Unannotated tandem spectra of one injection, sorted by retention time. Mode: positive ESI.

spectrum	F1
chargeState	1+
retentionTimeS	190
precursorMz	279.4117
"Ion m/z","RelativeIntensity"
"149.1427","67"
"191.1933","5"
"201.1389","27"
"202.9921","4"
"205.1521","47"
"219.1332","100"
"243.2107","12"
"250.9604","2"
"260.9608","3"
END

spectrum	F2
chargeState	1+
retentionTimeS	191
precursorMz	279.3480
"Ion m/z","RelativeIntensity"
"149.1149","100"
"201.1129","10"
"205.0907","56"
"215.2693","2"
"219.1208","92"
"220.0545","4"
"237.1803","3"
"261.1648","10"
END

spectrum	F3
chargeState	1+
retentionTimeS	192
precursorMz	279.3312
"Ion m/z","RelativeIntensity"
"91.1165","3"
"149.1165","100"
"191.1795","6"
"201.0777","17"
"204.2487","7"
"205.1293","38"
"219.1255","78"
"220.0545","3"
"225.1171","3"
"261.1633","3"
END

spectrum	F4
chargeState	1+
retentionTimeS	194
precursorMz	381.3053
"Ion m/z","RelativeIntensity"
"145.1674","15"
"157.1663","14"
"163.1495","17"
"169.1539","11"
"171.1994","19"
"179.1904","13"
"181.1796","53"
"187.1844","23"
"197.1795","53"
"199.1285","27"
"201.1466","28"
"215.2026","65"
"225.1867","44"
"243.1935","100"
"261.1530","90"
"275.1860","24"
"331.1975","11"
"363.2154","10"
END

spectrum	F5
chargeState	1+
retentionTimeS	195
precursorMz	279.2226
"Ion m/z","RelativeIntensity"
"149.1198","100"
"187.1127","5"
"197.1481","6"
"201.1112","19"
"205.1146","52"
"209.1387","6"
"219.1278","93"
"221.0948","5"
"223.2731","3"
END

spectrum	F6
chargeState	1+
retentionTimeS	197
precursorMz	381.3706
"Ion m/z","RelativeIntensity"
"163.1647","10"
"169.1917","15"
"179.1972","16"
"181.1746","26"
"187.1910","16"
"197.1622","43"
"199.2194","44"
"201.1898","23"
"215.1459","76"
"217.2461","10"
"219.1096","10"
"225.1726","38"
"233.2020","16"
"243.1800","100"
"261.1454","65"
"275.2182","50"
"279.1145","13"
"293.3107","11"
END

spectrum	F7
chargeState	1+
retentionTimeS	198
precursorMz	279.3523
"Ion m/z","RelativeIntensity"
"149.1306","100"
"173.2105","3"
"195.1801","6"
"197.1794","5"
"201.1799","25"
"205.1654","29"
"219.1213","86"
"223.1461","6"
"261.2419","5"
END

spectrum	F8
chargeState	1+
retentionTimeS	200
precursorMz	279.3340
"Ion m/z","RelativeIntensity"
"149.0759","79"
"167.2108","4"
"175.1796","3"
"191.1983","6"
"197.1794","3"
"201.1567","17"
"205.1154","52"
"217.2262","6"
"219.1223","100"
"243.1353","8"
"251.2732","6"
"261.1395","9"
END

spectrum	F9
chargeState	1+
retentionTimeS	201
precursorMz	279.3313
"Ion m/z","RelativeIntensity"
"149.1503","71"
"167.0231","3"
"191.0856","2"
"201.1330","17"
"205.1155","35"
"215.0590","4"
"219.1570","100"
"223.1408","3"
"233.0856","4"
END

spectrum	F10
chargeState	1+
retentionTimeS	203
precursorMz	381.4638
"Ion m/z","RelativeIntensity"
"165.1096","13"
"169.1627","16"
"173.1653","12"
"181.1609","52"
"187.1836","11"
"197.1807","59"
"199.1493","22"
"201.1962","31"
"205.1467","12"
"215.1911","48"
"225.1896","34"
"229.2283","16"
"233.2343","16"
"243.1744","100"
"247.1681","8"
"261.1684","99"
"275.1619","42"
"279.1682","18"
END

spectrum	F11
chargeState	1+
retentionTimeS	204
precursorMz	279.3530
"Ion m/z","RelativeIntensity"
"149.1153","75"
"155.1481","2"
"165.0855","3"
"175.1480","3"
"201.1111","20"
"204.1778","5"
"205.1026","35"
"215.1795","8"
"219.1317","100"
"221.2420","2"
"230.9921","3"
"243.2136","11"
"261.2083","7"
END

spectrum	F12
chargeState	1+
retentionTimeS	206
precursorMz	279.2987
"Ion m/z","RelativeIntensity"
"149.1432","62"
"187.1792","2"
"201.1196","13"
"205.1520","48"
"215.2106","3"
"219.1436","100"
"223.1167","2"
"235.0233","2"
"261.1184","3"
END

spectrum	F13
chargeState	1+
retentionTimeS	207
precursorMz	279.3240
"Ion m/z","RelativeIntensity"
"149.1219","87"
"167.1168","7"
"201.0973","9"
"205.1111","72"
"216.2104","3"
"219.1458","100"
"223.1194","5"
"236.1796","5"
"261.1197","3"
"262.2107","5"
END

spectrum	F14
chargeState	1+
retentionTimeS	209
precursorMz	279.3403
"Ion m/z","RelativeIntensity"
"137.0228","2"
"149.1294","84"
"201.1145","26"
"205.1646","30"
"215.1290","3"
"219.1038","100"
"223.1152","5"
"255.9289","2"
"261.1702","13"
"269.2124","7"
END

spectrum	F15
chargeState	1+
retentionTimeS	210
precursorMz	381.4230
"Ion m/z","RelativeIntensity"
"161.1638","11"
"169.1919","13"
"171.1660","8"
"181.1597","27"
"187.1717","13"
"197.2242","24"
"199.1788","19"
"201.1670","19"
"215.1893","64"
"219.1784","9"
"221.1121","8"
"225.1321","41"
"243.1991","100"
"247.2596","11"
"261.1827","60"
"275.1754","32"
"279.2286","11"
"293.2347","25"
END

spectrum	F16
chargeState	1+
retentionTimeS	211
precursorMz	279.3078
"Ion m/z","RelativeIntensity"
"149.1326","64"
"160.1170","4"
"191.0712","3"
"201.1167","11"
"205.1466","29"
"206.9998","8"
"219.1416","100"
"243.2107","3"
END

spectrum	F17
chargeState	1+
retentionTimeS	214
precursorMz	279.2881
"Ion m/z","RelativeIntensity"
"149.1244","51"
"191.1170","3"
"201.0601","15"
"204.9983","18"
"205.1934","6"
"215.1056","4"
"218.2731","4"
"219.1159","100"
"223.1483","4"
"235.2422","2"
END

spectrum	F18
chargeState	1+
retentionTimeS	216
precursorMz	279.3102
"Ion m/z","RelativeIntensity"
"149.1157","100"
"201.1435","10"
"205.0989","33"
"219.1192","75"
"233.2733","2"
"237.2729","6"
"243.1888","4"
"251.1934","4"
END

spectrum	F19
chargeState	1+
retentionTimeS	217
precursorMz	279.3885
"Ion m/z","RelativeIntensity"
"149.1093","100"
"159.1797","7"
"201.1252","19"
"205.1280","24"
"219.1371","97"
"233.1796","5"
"243.2073","5"
"256.0935","5"
"261.1650","10"
END

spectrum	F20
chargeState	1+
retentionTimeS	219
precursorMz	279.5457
"Ion m/z","RelativeIntensity"
"149.1339","60"
"189.2107","3"
"201.0934","19"
"205.1331","32"
"217.1166","2"
"219.1291","100"
"220.0854","3"
"223.1584","4"
"243.1989","3"
"261.1556","3"
END

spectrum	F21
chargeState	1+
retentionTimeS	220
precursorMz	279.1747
"Ion m/z","RelativeIntensity"
"149.1218","75"
"167.1794","2"
"191.0875","3"
"201.1033","18"
"204.8039","3"
"205.1404","35"
"219.1596","100"
"243.1593","11"
"261.2183","14"
END

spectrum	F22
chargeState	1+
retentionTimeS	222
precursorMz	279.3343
"Ion m/z","RelativeIntensity"
"149.1392","81"
"201.1446","15"
"204.8237","12"
"205.1082","14"
"215.0987","3"
"219.1163","100"
"223.1788","2"
"243.1160","4"
END

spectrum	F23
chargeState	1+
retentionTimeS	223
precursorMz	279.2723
"Ion m/z","RelativeIntensity"
"149.0919","55"
"201.1244","11"
"205.1179","27"
"215.1599","8"
"219.1209","100"
"223.1350","5"
"261.1857","8"
END

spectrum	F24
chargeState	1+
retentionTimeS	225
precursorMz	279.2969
"Ion m/z","RelativeIntensity"
"149.1329","66"
"167.0856","5"
"201.1233","18"
"205.1094","49"
"215.1201","6"
"219.1478","100"
"223.1165","3"
END

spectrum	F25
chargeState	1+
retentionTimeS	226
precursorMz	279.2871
"Ion m/z","RelativeIntensity"
"149.1140","96"
"159.1796","3"
"173.1482","12"
"187.2119","9"
"201.1460","40"
"205.1347","50"
"215.1796","4"
"219.1207","100"
"223.1540","29"
"259.7773","2"
"261.0262","7"
"263.1481","5"
END

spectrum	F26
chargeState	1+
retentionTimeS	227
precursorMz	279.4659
"Ion m/z","RelativeIntensity"
"147.1483","2"
"149.1007","64"
"159.0223","2"
"173.1668","3"
"201.1118","12"
"205.0949","33"
"215.2417","4"
"219.1381","100"
"220.2108","7"
"243.1923","4"
"255.9294","2"
"261.1816","10"
END

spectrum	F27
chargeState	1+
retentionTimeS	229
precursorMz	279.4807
"Ion m/z","RelativeIntensity"
"149.1099","85"
"175.1794","2"
"201.0970","21"
"205.1537","62"
"215.2047","3"
"219.1124","100"
"223.2106","4"
"237.1481","5"
"243.1509","12"
"251.2416","3"
"262.2734","3"
END

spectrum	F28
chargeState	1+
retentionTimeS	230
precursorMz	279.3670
"Ion m/z","RelativeIntensity"
"125.1292","3"
"149.1282","65"
"191.1171","2"
"201.1413","20"
"205.1572","35"
"219.1528","100"
"243.1259","5"
"258.1169","5"
"261.1340","3"
END

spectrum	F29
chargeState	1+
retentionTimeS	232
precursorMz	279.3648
"Ion m/z","RelativeIntensity"
"149.1126","63"
"197.2151","5"
"201.1310","36"
"205.1800","36"
"219.1349","100"
"243.1349","15"
"261.1531","3"
END

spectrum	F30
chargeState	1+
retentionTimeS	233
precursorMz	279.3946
"Ion m/z","RelativeIntensity"
"149.1110","74"
"167.0234","3"
"201.1353","16"
"205.1248","39"
"219.1361","100"
"243.1482","5"
"261.2079","8"
END

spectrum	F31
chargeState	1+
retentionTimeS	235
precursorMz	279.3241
"Ion m/z","RelativeIntensity"
"149.1160","85"
"195.1167","5"
"201.1698","27"
"204.8100","4"
"205.1214","25"
"215.2107","8"
"219.1423","100"
"223.1170","7"
"229.2732","4"
"243.2106","10"
END

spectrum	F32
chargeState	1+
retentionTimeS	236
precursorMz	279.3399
"Ion m/z","RelativeIntensity"
"149.1096","80"
"173.1791","3"
"191.1479","9"
"201.1363","23"
"205.1168","17"
"215.1790","3"
"219.1138","100"
"223.0858","3"
"243.1245","6"
"255.8666","3"
"261.2426","5"
END

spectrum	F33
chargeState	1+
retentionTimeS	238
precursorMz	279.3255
"Ion m/z","RelativeIntensity"
"121.0855","3"
"149.1101","52"
"191.2108","6"
"197.1171","2"
"201.1394","9"
"205.0909","40"
"219.1156","100"
"243.1183","5"
"261.1813","7"
END

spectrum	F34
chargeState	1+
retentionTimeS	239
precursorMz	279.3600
"Ion m/z","RelativeIntensity"
"125.1481","2"
"149.1302","83"
"201.1017","31"
"204.1315","3"
"205.1322","50"
"215.1479","4"
"219.1172","100"
"223.1873","2"
"237.9920","2"
"243.1792","4"
"261.2575","3"
END

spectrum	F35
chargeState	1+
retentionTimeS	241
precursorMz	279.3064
"Ion m/z","RelativeIntensity"
"149.1230","64"
"173.1169","3"
"191.1985","2"
"201.1188","8"
"205.1313","31"
"215.2421","3"
"219.1042","100"
"243.2570","3"
"261.2549","6"
END

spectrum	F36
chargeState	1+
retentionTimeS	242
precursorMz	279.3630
"Ion m/z","RelativeIntensity"
"149.0827","93"
"173.0573","5"
"191.1054","2"
"201.0398","3"
"204.7714","8"
"205.1219","26"
"219.1290","100"
"223.1982","3"
"251.1172","3"
"261.1029","4"
END

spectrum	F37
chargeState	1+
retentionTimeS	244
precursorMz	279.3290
"Ion m/z","RelativeIntensity"
"149.1033","55"
"201.1933","18"
"205.1202","20"
"215.0854","2"
"217.1483","2"
"219.1645","100"
"223.1630","4"
"243.3003","4"
"261.2616","6"
END

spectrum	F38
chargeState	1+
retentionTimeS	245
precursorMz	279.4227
"Ion m/z","RelativeIntensity"
"149.1248","55"
"166.9604","3"
"191.1171","3"
"199.2107","2"
"201.0534","9"
"205.1401","46"
"215.1785","6"
"219.1319","100"
"223.1482","5"
"243.2420","4"
END

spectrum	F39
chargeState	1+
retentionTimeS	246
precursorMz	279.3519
"Ion m/z","RelativeIntensity"
"149.1131","81"
"191.1416","7"
"201.1630","16"
"204.0545","5"
"205.1512","39"
"215.1480","3"
"219.1264","100"
"251.1571","3"
"261.1832","4"
END

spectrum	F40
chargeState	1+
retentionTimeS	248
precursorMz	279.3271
"Ion m/z","RelativeIntensity"
"149.1172","71"
"201.1340","8"
"204.8511","5"
"205.1377","39"
"216.2106","3"
"219.1108","100"
END

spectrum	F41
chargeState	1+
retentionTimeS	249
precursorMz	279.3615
"Ion m/z","RelativeIntensity"
"149.0977","66"
"173.1237","3"
"191.1771","5"
"201.0888","25"
"205.0951","43"
"219.0989","100"
"223.2731","2"
"234.0233","3"
"237.8052","5"
"243.1920","2"
END

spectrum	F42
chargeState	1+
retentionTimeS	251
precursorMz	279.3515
"Ion m/z","RelativeIntensity"
"149.1268","88"
"167.1482","4"
"191.1540","6"
"201.1343","22"
"205.1652","54"
"217.1484","3"
"219.1512","100"
"220.1793","2"
"243.1341","5"
END

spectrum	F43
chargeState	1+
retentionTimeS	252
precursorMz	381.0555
"Ion m/z","RelativeIntensity"
"181.1546","3"
"183.1974","2"
"187.2207","2"
"197.1251","5"
"199.1810","5"
"215.1753","7"
"225.2403","5"
"228.9736","2"
"229.2065","2"
"233.1282","2"
"243.1674","8"
"261.2155","14"
"275.1616","2"
"279.1761","3"
"293.2747","2"
"363.1239","100"
"364.1564","12"
END

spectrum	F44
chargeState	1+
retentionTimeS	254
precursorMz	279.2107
"Ion m/z","RelativeIntensity"
"149.1096","63"
"163.1481","4"
"201.0764","28"
"203.0002","3"
"203.9987","2"
"205.1025","25"
"219.1390","100"
"223.0010","4"
"223.1910","3"
"233.1793","3"
END

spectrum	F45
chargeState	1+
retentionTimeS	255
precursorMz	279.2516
"Ion m/z","RelativeIntensity"
"149.1478","100"
"173.1535","4"
"201.1723","12"
"204.8948","8"
"205.1573","40"
"219.1255","61"
"230.0854","2"
"243.0863","5"
END

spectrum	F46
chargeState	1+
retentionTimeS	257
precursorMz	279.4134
"Ion m/z","RelativeIntensity"
"149.1143","86"
"201.0803","13"
"205.1568","50"
"219.1544","100"
"223.1797","3"
"224.9921","3"
"235.0857","2"
END

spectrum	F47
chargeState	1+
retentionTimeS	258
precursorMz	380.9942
"Ion m/z","RelativeIntensity"
"169.1824","4"
"171.1374","3"
"173.1492","9"
"179.1111","5"
"181.1796","7"
"187.1798","4"
"197.2073","12"
"199.1728","10"
"205.1189","7"
"215.1866","20"
"225.1427","11"
"243.1839","18"
"247.1975","4"
"261.1740","12"
"275.2162","6"
"279.2397","4"
"363.1185","100"
"364.1338","22"
END

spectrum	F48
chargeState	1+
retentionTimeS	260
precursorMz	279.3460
"Ion m/z","RelativeIntensity"
"149.1402","92"
"167.0860","4"
"191.1474","4"
"201.0918","23"
"204.8228","8"
"205.1527","37"
"215.1842","3"
"219.1175","100"
"219.7791","3"
"223.0920","16"
"233.1171","4"
"261.1462","9"
END

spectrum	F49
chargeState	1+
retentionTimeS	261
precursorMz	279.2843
"Ion m/z","RelativeIntensity"
"149.1208","88"
"190.2104","4"
"201.1242","19"
"203.1482","3"
"204.1879","6"
"205.1377","35"
"215.0859","4"
"219.1005","100"
"233.2341","6"
"242.2729","3"
"243.1664","7"
"251.2414","3"
END

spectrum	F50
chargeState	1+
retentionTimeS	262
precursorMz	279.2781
"Ion m/z","RelativeIntensity"
"149.1241","100"
"200.9599","8"
"205.1507","24"
"215.2421","3"
"218.0856","5"
"219.0944","97"
"243.0896","4"
"261.1948","15"
END

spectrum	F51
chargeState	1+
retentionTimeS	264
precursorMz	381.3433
"Ion m/z","RelativeIntensity"
"135.1594","13"
"169.1919","25"
"181.1820","35"
"187.1791","35"
"197.1767","64"
"199.1458","21"
"201.2191","39"
"215.1710","64"
"221.1137","19"
"225.1503","52"
"233.2047","17"
"243.1661","100"
"261.1901","94"
"275.2255","85"
"279.1670","24"
"293.1728","14"
"363.2652","18"
"364.1005","46"
END

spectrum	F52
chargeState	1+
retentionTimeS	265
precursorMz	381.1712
"Ion m/z","RelativeIntensity"
"149.1770","9"
"161.1796","10"
"173.2097","17"
"179.1398","8"
"181.1714","20"
"197.2062","43"
"199.2122","17"
"201.1338","20"
"215.1716","59"
"225.1515","43"
"229.1582","9"
"233.1894","11"
"243.1727","100"
"261.2008","55"
"275.1647","33"
"293.1995","15"
"363.1438","72"
"364.1410","26"
END

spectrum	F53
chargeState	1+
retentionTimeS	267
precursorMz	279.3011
"Ion m/z","RelativeIntensity"
"149.1164","81"
"168.2104","3"
"189.2108","4"
"201.1220","10"
"205.0255","26"
"205.2355","3"
"215.1795","3"
"219.1360","100"
"243.0859","2"
"261.0284","3"
"261.2371","4"
"269.7286","2"
END

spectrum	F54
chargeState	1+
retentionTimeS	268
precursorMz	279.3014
"Ion m/z","RelativeIntensity"
"141.0857","3"
"149.1025","62"
"191.0775","3"
"201.0735","10"
"205.1550","34"
"219.1131","100"
"261.1681","3"
END

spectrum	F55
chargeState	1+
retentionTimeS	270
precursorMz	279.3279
"Ion m/z","RelativeIntensity"
"149.1518","100"
"167.0517","4"
"180.0856","3"
"187.1234","5"
"201.1163","24"
"205.1556","30"
"219.0936","84"
"233.1211","3"
"261.1121","4"
END

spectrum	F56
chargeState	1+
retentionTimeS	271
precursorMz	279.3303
"Ion m/z","RelativeIntensity"
"149.1386","88"
"159.0858","4"
"191.1501","5"
"201.1906","26"
"205.0915","47"
"215.1168","7"
"219.0841","100"
"223.1942","7"
"233.1795","2"
END

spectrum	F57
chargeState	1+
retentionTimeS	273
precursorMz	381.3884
"Ion m/z","RelativeIntensity"
"157.1481","10"
"163.1694","11"
"169.1969","22"
"179.0956","11"
"181.1847","30"
"197.1718","37"
"201.1953","36"
"205.1879","14"
"215.1966","82"
"221.1471","10"
"225.1492","38"
"243.1385","100"
"247.2218","16"
"257.0878","12"
"261.1828","90"
"275.1459","22"
"293.1545","12"
"364.1097","12"
END

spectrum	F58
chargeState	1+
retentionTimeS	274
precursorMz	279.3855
"Ion m/z","RelativeIntensity"
"149.1008","58"
"167.2165","4"
"189.0542","2"
"191.1470","2"
"201.1353","23"
"205.1183","20"
"215.1696","8"
"219.0841","100"
"225.1171","4"
"243.1637","3"
"261.2333","5"
END

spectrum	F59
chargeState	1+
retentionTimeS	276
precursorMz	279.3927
"Ion m/z","RelativeIntensity"
"149.1384","75"
"173.0838","6"
"191.1676","2"
"201.1400","25"
"205.1197","34"
"215.2485","14"
"219.1136","100"
"243.1797","3"
"251.0947","5"
"261.3000","7"
END

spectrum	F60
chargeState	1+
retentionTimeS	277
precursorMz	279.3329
"Ion m/z","RelativeIntensity"
"141.1479","2"
"149.0850","55"
"201.1342","8"
"205.1489","24"
"219.1190","100"
"233.2108","4"
"261.2682","2"
END

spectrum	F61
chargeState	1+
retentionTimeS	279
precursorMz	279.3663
"Ion m/z","RelativeIntensity"
"149.1017","79"
"167.1658","9"
"201.1122","17"
"204.8098","12"
"205.0949","40"
"215.0545","6"
"219.1234","100"
"223.1611","18"
"243.2003","7"
"244.1484","4"
"261.2002","14"
END

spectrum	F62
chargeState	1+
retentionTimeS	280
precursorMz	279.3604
"Ion m/z","RelativeIntensity"
"149.1050","73"
"191.0860","2"
"201.1467","17"
"205.1232","39"
"219.1419","100"
"223.1242","6"
"233.1481","4"
"243.2106","5"
"251.1168","6"
"261.1573","6"
END

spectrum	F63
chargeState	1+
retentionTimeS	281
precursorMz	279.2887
"Ion m/z","RelativeIntensity"
"149.1308","65"
"161.1170","3"
"201.1478","20"
"205.1415","26"
"219.1318","100"
"223.1439","4"
"232.1483","2"
"243.0400","2"
END

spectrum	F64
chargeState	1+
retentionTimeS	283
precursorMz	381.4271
"Ion m/z","RelativeIntensity"
"173.1351","25"
"179.1310","8"
"181.1111","17"
"187.1648","9"
"197.1705","40"
"199.1772","29"
"201.1914","18"
"215.1992","58"
"219.1341","7"
"225.1694","23"
"233.1060","12"
"243.1551","100"
"247.1951","8"
"261.1703","59"
"275.1689","21"
"279.1930","10"
"293.2163","15"
"364.1742","10"
END

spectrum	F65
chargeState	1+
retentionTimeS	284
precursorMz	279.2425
"Ion m/z","RelativeIntensity"
"149.1100","86"
"149.9920","3"
"163.1795","5"
"167.0085","4"
"173.1791","3"
"201.1137","18"
"205.1187","63"
"219.1114","100"
"223.1780","5"
"225.1487","3"
"247.2189","3"
"251.1493","10"
"260.2733","3"
"261.2267","4"
END

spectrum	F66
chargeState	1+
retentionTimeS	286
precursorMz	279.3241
"Ion m/z","RelativeIntensity"
"149.1214","75"
"167.0852","2"
"190.8687","5"
"201.1062","18"
"205.0835","30"
"219.0921","100"
"231.0859","5"
END

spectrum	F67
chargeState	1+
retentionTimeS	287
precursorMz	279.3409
"Ion m/z","RelativeIntensity"
"149.0926","80"
"165.0854","2"
"171.1794","2"
"201.1175","13"
"205.0606","28"
"205.2291","9"
"219.1276","100"
"223.0995","4"
"233.2253","4"
"243.1284","6"
END

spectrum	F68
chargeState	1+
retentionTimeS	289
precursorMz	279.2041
"Ion m/z","RelativeIntensity"
"149.1167","71"
"189.0547","3"
"201.0597","7"
"205.1006","33"
"215.1178","5"
"219.1175","100"
"220.0545","2"
"223.1795","3"
"233.2420","7"
"243.0602","5"
"243.2634","3"
"247.1253","5"
"260.1936","12"
"260.2957","3"
END

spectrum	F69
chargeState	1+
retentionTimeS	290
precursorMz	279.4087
"Ion m/z","RelativeIntensity"
"147.1796","2"
"149.1186","86"
"159.0542","4"
"201.1025","22"
"205.0945","49"
"215.0857","5"
"219.1321","100"
"247.1795","5"
END

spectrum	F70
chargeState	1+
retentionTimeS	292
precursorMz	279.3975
"Ion m/z","RelativeIntensity"
"149.1122","52"
"167.1400","4"
"201.0545","11"
"205.0557","16"
"215.1797","4"
"219.1300","100"
"233.1170","4"
"243.0941","3"
"256.9606","3"
"261.2421","7"
END

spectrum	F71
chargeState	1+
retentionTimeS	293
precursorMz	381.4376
"Ion m/z","RelativeIntensity"
"161.1770","9"
"163.1600","21"
"173.1962","11"
"181.1468","26"
"187.1295","12"
"189.1616","9"
"197.1697","47"
"199.1781","15"
"201.1633","17"
"215.1829","73"
"217.1309","11"
"225.1707","43"
"233.1624","9"
"243.1761","100"
"247.2708","12"
"261.2267","69"
"275.1827","28"
"293.1894","24"
END

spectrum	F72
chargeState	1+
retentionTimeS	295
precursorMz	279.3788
"Ion m/z","RelativeIntensity"
"149.0898","65"
"167.0858","3"
"201.0643","25"
"205.1234","15"
"219.1449","100"
"261.1485","3"
END

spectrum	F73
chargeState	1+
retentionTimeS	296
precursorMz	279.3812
"Ion m/z","RelativeIntensity"
"149.1550","59"
"201.1749","17"
"205.1546","19"
"211.2419","3"
"219.1246","100"
"233.2474","2"
END

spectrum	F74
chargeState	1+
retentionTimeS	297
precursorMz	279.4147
"Ion m/z","RelativeIntensity"
"149.1141","63"
"201.1145","14"
"205.1275","45"
"207.1790","2"
"215.1649","6"
"219.1359","100"
"220.1051","3"
"243.1793","2"
"251.2101","2"
"260.3047","4"
"261.2726","4"
END

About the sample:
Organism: Chlosyne lacinia
Preparation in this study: Freeze-dried samples extracted with MeOH:H2O 7:3 with hydrocortisone internal standard; C18 column, water/acetonitrile with 0.1% formic acid gradient; Bruker amaZon SL ion trap, positive mode.
Method: positive mode, ion trap
Extract: methanol:water 7:3
Material: larvae
Study: C.lacinia e T. diversifolia
